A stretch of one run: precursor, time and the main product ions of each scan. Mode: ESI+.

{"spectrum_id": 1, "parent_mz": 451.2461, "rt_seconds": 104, "msms": [[294.152, 5], [224.071, 6], [223.072, 100], [200.139, 7], [196.079, 10], [195.076, 72], [183.116, 7], [166.053, 8], [116.070, 22], [86.097, 5]]}

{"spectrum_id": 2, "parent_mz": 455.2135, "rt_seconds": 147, "msms": [[323.142, 4], [322.138, 8], [294.145, 9], [225.079, 4], [224.073, 10], [223.071, 100], [196.080, 6], [195.077, 63], [122.059, 3], [116.070, 13]]}

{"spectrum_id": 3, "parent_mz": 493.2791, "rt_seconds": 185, "msms": [[493.278, 100], [464.254, 14], [450.238, 6], [266.089, 14], [265.086, 69], [251.070, 19], [229.202, 20], [155.117, 20], [129.137, 6], [119.049, 8]]}

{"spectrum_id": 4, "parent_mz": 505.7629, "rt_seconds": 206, "msms": [[373.207, 26], [277.118, 12], [267.149, 16], [258.146, 13], [227.103, 12], [215.141, 13], [199.107, 11], [147.112, 10], [121.084, 10], [120.081, 100]]}

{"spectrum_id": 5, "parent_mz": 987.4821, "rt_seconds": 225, "msms": [[987.481, 60], [978.969, 16], [887.433, 17], [759.376, 17], [646.302, 37], [531.271, 48], [403.215, 33], [272.171, 100], [201.123, 64], [173.129, 47]]}

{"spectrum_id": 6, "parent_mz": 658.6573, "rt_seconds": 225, "msms": [[646.298, 25], [531.267, 33], [302.151, 30], [272.171, 28], [255.144, 25], [244.092, 17], [201.123, 44], [181.049, 47], [173.128, 100], [86.097, 35]]}

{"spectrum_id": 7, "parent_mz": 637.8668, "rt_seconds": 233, "msms": [[326.243, 37], [256.144, 12], [228.180, 15], [227.175, 100], [200.184, 13], [199.181, 82], [175.119, 19], [171.149, 12], [136.077, 18], [86.097, 29]]}

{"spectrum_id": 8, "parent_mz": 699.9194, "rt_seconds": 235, "msms": [[670.428, 63], [569.380, 39], [456.293, 75], [439.267, 36], [284.160, 100], [266.150, 35], [187.144, 45], [183.114, 32], [175.120, 36], [86.097, 47]]}

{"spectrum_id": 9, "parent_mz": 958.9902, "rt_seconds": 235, "msms": [[431.236, 18], [430.229, 100], [333.178, 11], [331.161, 8], [313.155, 21], [246.144, 24], [234.123, 9], [229.119, 8], [228.138, 10], [216.101, 15]]}

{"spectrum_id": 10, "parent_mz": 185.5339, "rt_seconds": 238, "msms": [[181.064, 21], [174.026, 100], [165.021, 53], [156.016, 16], [152.063, 12], [147.009, 22], [138.003, 6], [137.024, 7], [118.041, 9], [84.959, 7]]}

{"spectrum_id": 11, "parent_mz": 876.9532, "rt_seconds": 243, "msms": [[799.340, 8], [630.332, 29], [629.330, 65], [443.255, 10], [351.203, 43], [323.208, 23], [302.150, 16], [280.139, 17], [279.134, 100], [252.137, 13]]}

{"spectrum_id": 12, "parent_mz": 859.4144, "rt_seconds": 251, "msms": [[687.326, 10], [686.316, 34], [685.315, 100], [588.262, 10], [539.245, 6], [452.215, 8], [302.152, 8], [229.094, 7], [226.119, 7], [147.075, 5]]}

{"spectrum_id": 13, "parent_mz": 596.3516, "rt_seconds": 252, "msms": [[596.355, 15], [594.335, 16], [593.332, 26], [471.268, 15], [470.264, 62], [469.254, 14], [468.248, 16], [345.180, 66], [344.173, 100], [343.166, 44]]}

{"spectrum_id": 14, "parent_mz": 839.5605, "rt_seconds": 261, "msms": [[626.430, 23], [625.427, 46], [513.346, 26], [512.343, 100], [494.333, 28], [399.262, 60], [381.252, 17], [328.223, 24], [286.177, 28], [215.139, 41]]}

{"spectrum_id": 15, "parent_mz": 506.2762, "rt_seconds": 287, "msms": [[431.280, 8], [413.268, 33], [373.275, 6], [356.263, 22], [355.264, 100], [337.253, 10], [249.187, 5], [213.163, 5], [161.132, 5], [145.099, 5]]}

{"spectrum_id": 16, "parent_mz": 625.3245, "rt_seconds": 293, "msms": [[623.031, 25], [622.029, 100], [558.017, 4], [540.006, 14], [477.989, 6], [475.995, 3], [393.973, 3]]}

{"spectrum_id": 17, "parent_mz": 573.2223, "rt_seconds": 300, "msms": [[449.143, 29], [448.138, 100], [291.173, 3], [284.065, 7], [283.060, 24], [166.086, 38]]}

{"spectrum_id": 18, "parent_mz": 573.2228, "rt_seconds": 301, "msms": [[449.142, 27], [448.138, 100], [398.092, 4], [283.061, 18], [167.088, 5], [166.086, 23]]}

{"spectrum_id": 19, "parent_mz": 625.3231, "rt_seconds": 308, "msms": [[623.032, 27], [622.028, 100], [558.017, 4], [541.009, 3], [540.006, 14], [477.989, 5], [475.993, 4], [393.972, 3]]}

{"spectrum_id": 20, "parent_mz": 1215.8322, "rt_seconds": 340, "msms": [[826.554, 3], [825.548, 16], [824.544, 51], [823.540, 100], [821.520, 4], [820.511, 4], [819.509, 4]]}

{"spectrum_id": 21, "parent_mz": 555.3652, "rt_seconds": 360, "msms": [[555.364, 100], [555.305, 5]]}

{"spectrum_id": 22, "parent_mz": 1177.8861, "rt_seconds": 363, "msms": [[787.600, 3], [786.596, 12], [785.593, 22], [767.582, 4], [376.293, 7], [375.290, 27], [359.286, 5], [358.283, 41], [357.280, 100], [339.269, 10]]}

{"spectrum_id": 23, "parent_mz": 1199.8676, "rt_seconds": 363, "msms": [[808.578, 9], [807.575, 17], [434.296, 3], [433.293, 12], [417.289, 4], [416.286, 26], [415.283, 100], [413.267, 9]]}

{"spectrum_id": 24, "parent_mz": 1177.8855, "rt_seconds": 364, "msms": [[786.596, 6], [785.592, 11], [376.293, 4], [375.290, 16], [359.286, 3], [358.283, 26], [357.280, 100], [339.269, 6]]}

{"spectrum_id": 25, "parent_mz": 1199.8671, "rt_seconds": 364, "msms": [[808.577, 7], [807.574, 14], [434.296, 3], [433.293, 12], [417.289, 4], [416.286, 26], [415.282, 100], [414.270, 20], [413.267, 68]]}

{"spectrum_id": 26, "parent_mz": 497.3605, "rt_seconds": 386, "msms": [[497.360, 100], [439.355, 12], [421.348, 14], [203.179, 14], [201.163, 12], [184.073, 21], [161.134, 14], [149.133, 13], [147.119, 12], [109.102, 12]]}

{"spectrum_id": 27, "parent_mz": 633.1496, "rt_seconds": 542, "msms": [[633.149, 100], [357.069, 8], [356.067, 5], [355.069, 6], [299.076, 2], [287.006, 3], [268.987, 3], [225.064, 3], [223.064, 3], [184.890, 6]]}

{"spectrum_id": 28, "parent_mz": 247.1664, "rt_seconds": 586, "msms": [[189.112, 5], [165.112, 12], [149.089, 6], [148.085, 31], [125.089, 5], [124.088, 100], [107.060, 11]]}

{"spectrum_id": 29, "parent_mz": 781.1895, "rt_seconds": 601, "msms": [[781.187, 100], [371.098, 5], [361.034, 2], [360.031, 3], [357.069, 7], [356.073, 3], [355.071, 8], [299.062, 5], [224.062, 2], [137.058, 2]]}

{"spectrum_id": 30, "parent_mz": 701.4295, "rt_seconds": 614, "msms": [[701.432, 100], [698.889, 5], [698.492, 11], [571.276, 5], [383.162, 5], [327.145, 8], [279.124, 5], [253.105, 7], [209.077, 6], [123.042, 13]]}

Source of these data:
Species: Acinonyx jubatus
Instrument: maXis
Preparation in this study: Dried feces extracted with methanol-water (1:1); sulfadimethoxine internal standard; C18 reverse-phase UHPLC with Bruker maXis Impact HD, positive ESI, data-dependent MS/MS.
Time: DAY 102
Material: feces
Health: healthy
Method: C18 positive ESI maXis
Data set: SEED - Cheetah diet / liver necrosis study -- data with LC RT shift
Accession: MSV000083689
